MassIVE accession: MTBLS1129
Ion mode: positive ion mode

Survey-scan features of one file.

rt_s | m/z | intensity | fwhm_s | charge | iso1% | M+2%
172 | 481.222 | 5.6e4 | 3 | 2 | 39 | -
172 | 333.796 | 4.5e4 | 2 | 3 | 50 | -
172 | 469.501 | 2.6e5 | 2 | 2 | 52 | -
172 | 625.662 | 1.2e5 | 2 | 3 | 115 | -
172 | 470.251 | 5.3e4 | 3 | - | - | -
172 | 777.862 | 4.1e4 | 2 | 2 | 78 | -
172 | 454.238 | 3.4e4 | 3 | 3 | 73 | -
172 | 479.238 | 2.7e4 | 2 | - | - | -
172 | 478.987 | 2.6e4 | 2 | 2 | 60 | -
173 | 393.204 | 1.2e6 | 2 | 2 | 35 | -
173 | 393.455 | 9.8e5 | 2 | 1 | 1 | -
173 | 523.932 | 6.2e5 | 2 | 3 | 87 | -
173 | 469.750 | 2.5e5 | 2 | - | - | -
173 | 393.955 | 1.2e5 | 2 | - | - | -
173 | 785.393 | 1.0e5 | 2 | 2 | 93 | -
173 | 402.688 | 7.8e4 | 2 | 2 | 41 | -
173 | 402.941 | 7.5e4 | 2 | 1 | 3 | -
173 | 474.910 | 7.3e4 | 2 | 3 | 90 | -
173 | 536.583 | 7.1e4 | 2 | 3 | 85 | -
173 | 520.803 | 6.9e4 | 2 | 2 | 52 | -
174 | 562.624 | 8.0e4 | 2 | 3 | 92 | -
175 | 553.327 | 4.4e4 | 2 | 2 | 57 | -
176 | 437.238 | 3.8e4 | 2 | 2 | 42 | -
176 | 572.814 | 3.5e4 | 2 | 2 | 54 | -
176 | 873.464 | 5.8e4 | 2 | 1 | 36 | 8
176 | 456.212 | 4.2e4 | 2 | 2 | 42 | -
176 | 471.260 | 3.2e4 | 2 | - | - | -
176 | 471.009 | 3.0e4 | 3 | 2 | 52 | -
176 | 304.476 | 2.5e4 | 2 | 3 | 49 | -
176 | 564.319 | 4.7e4 | 2 | 2 | 55 | -
177 | 400.241 | 3.2e4 | 2 | 3 | 68 | -
177 | 599.844 | 8.1e4 | 2 | 2 | 59 | -
177 | 448.214 | 4.1e4 | 2 | 3 | 65 | -
179 | 734.350 | 5.1e4 | 2 | 2 | 76 | -
179 | 522.205 | 2.8e4 | 2 | 2 | 48 | -
179 | 459.232 | 3.1e5 | 2 | 2 | 49 | -
179 | 459.480 | 2.9e5 | 2 | 1 | 1 | -
179 | 611.968 | 1.2e5 | 2 | 3 | 113 | -
179 | 468.968 | 3.2e4 | 2 | - | - | -
180 | 459.981 | 5.6e4 | 2 | - | - | -
180 | 468.717 | 3.3e4 | 2 | - | - | -
181 | 214.920 | 9.4e5 | 1 | 1 | 4 | -
181 | 84.961 | 8.3e5 | 1 | - | - | -
181 | 298.045 | 5.0e4 | 2 | - | - | -
182 | 874.396 | 7.0e4 | 2 | 1 | 35 | 11
182 | 456.675 | 6.0e4 | 2 | 2 | 37 | -
182 | 437.702 | 3.0e4 | 2 | 2 | 40 | -
182 | 304.788 | 2.5e4 | 2 | - | - | -
182 | 553.951 | 5.7e5 | 2 | 3 | 83 | -
182 | 830.418 | 1.4e5 | 2 | 2 | 89 | -
182 | 566.601 | 9.2e4 | 2 | 3 | 88 | -
182 | 425.202 | 7.3e4 | 2 | 2 | 42 | -
182 | 425.451 | 6.8e4 | 2 | 1 | 3 | -
182 | 547.947 | 2.9e4 | 2 | 3 | 108 | -
184 | 520.266 | 4.8e4 | 2 | 3 | 83 | -
184 | 258.215 | 7.8e4 | 2 | 2 | 33 | -
184 | 515.419 | 4.4e4 | 2 | 1 | 29 | 5
185 | 481.234 | 3.2e4 | 2 | 3 | 77 | -
185 | 627.643 | 2.8e4 | 3 | 3 | 106 | -
187 | 651.324 | 7.9e4 | 3 | 3 | 105 | -
187 | 940.510 | 1.0e5 | 2 | 1 | 45 | 12
187 | 481.749 | 3.2e4 | 2 | 2 | 60 | -
188 | 470.761 | 1.7e6 | 2 | 2 | 50 | -
188 | 326.826 | 1.4e5 | 2 | 3 | 50 | -
188 | 489.735 | 1.3e5 | 2 | 2 | 53 | -
188 | 680.358 | 8.9e4 | 2 | 1 | 29 | 7
188 | 470.983 | 8.3e4 | 2 | 2 | 34 | -
188 | 471.152 | 2.6e4 | 2 | 3 | 107 | -
188 | 521.283 | 2.6e4 | 2 | 2 | 55 | -
190 | 239.088 | 3.2e4 | 3 | 1 | 10 | -
190 | 182.190 | 2.9e4 | 2 | 1 | 11 | -
192 | 581.326 | 2.9e4 | 2 | 2 | 61 | -
196 | 622.348 | 8.5e4 | 2 | 2 | 57 | -
196 | 633.340 | 3.3e4 | 2 | 2 | 53 | -
196 | 427.885 | 3.0e4 | 2 | 3 | 71 | -
196 | 641.322 | 2.7e4 | 2 | 2 | 62 | -
196 | 718.029 | 1.1e5 | 2 | 3 | 110 | -
196 | 548.509 | 2.7e4 | 2 | 2 | 33 | -
196 | 548.259 | 2.6e4 | 2 | 2 | 80 | -
198 | 406.653 | 2.8e4 | 2 | 2 | 34 | -
200 | 689.019 | 1.4e5 | 2 | 3 | 119 | -
200 | 526.752 | 3.2e4 | 2 | 1 | 7 | -
200 | 714.645 | 3.2e4 | 3 | - | - | -
200 | 701.667 | 3.0e4 | 2 | 3 | 107 | -
200 | 526.503 | 2.9e4 | 2 | 2 | 70 | -
201 | 779.522 | 2.6e4 | 4 | - | - | -
201 | 750.462 | 1.1e5 | 2 | 1 | 31 | 7
201 | 772.443 | 3.1e4 | 2 | 1 | 33 | -
201 | 536.280 | 1.7e5 | 2 | 2 | 54 | -
207 | 637.866 | 5.6e4 | 2 | 2 | 85 | -
209 | 712.862 | 3.2e4 | 2 | 2 | 53 | -
210 | 713.113 | 2.9e4 | 2 | - | - | -
211 | 214.920 | 9.7e5 | 1 | 1 | 4 | -
211 | 84.961 | 8.3e5 | 1 | - | - | -
211 | 748.446 | 5.0e4 | 2 | 1 | 32 | -
212 | 125.987 | 1.8e5 | 115 | - | - | -
213 | 97.992 | 4.4e4 | 116 | - | - | -
213 | 218.212 | 6.0e4 | 3 | 1 | 12 | -
214 | 689.881 | 3.7e4 | 2 | 2 | 45 | -
214 | 740.395 | 2.9e4 | 5 | 2 | 49 | -
